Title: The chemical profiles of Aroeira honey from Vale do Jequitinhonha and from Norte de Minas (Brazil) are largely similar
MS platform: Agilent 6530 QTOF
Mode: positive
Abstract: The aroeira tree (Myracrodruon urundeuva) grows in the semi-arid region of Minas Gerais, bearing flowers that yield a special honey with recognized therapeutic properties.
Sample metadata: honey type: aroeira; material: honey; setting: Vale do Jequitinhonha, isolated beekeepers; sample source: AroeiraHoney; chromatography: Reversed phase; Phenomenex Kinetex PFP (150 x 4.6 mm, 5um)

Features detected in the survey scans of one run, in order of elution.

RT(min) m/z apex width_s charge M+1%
10.07 147.043 2.7e3 4 - -
10.07 313.175 1.3e3 9 - -
10.07 259.149 1.2e3 9 - -
10.08 363.197 3.0e3 5 - -
10.08 367.129 2.4e3 6 - -
10.08 151.111 1.6e3 7 - -
10.08 141.957 1.1e3 6 - -
10.09 209.115 4.3e3 6 - -
10.09 423.087 3.1e3 4 - -
10.09 162.090 2.3e3 4 - -
10.09 176.071 2.0e3 6 - -
10.09 377.089 1.7e3 3 - -
10.09 123.116 1.6e3 8 - -
10.09 189.041 1.3e3 3 - -
10.09 261.046 1.3e3 11 - -
10.09 185.071 1.1e3 6 - -
10.10 150.091 4.7e3 4 - -
10.10 362.196 4.1e3 3 - -
10.10 132.044 4.0e3 13 - -
10.10 206.081 3.6e3 4 - -
10.10 133.063 2.3e3 6 - -
10.10 231.076 2.0e3 3 - -
10.10 425.169 1.6e3 6 - -
10.10 341.207 1.5e3 4 - -
10.11 321.161 2.5e3 6 1 29
10.11 136.076 2.4e3 6 - -
10.11 392.153 1.1e3 5 - -
10.11 243.112 1.1e3 5 - -
10.11 282.112 1.1e3 4 - -
10.11 549.213 1.1e3 10 - -
10.11 311.113 4.1e3 7 1 23
10.11 148.075 2.7e3 7 - -
10.11 357.148 1.3e3 9 - -
10.11 238.045 1.3e3 4 - -
10.11 321.123 1.1e3 4 - -
10.12 254.116 4.1e3 4 - -
10.12 459.280 4.1e3 4 1 23
10.12 367.077 3.8e3 8 1 22
10.12 314.129 3.2e3 4 - -
10.12 107.049 1.6e3 9 - -
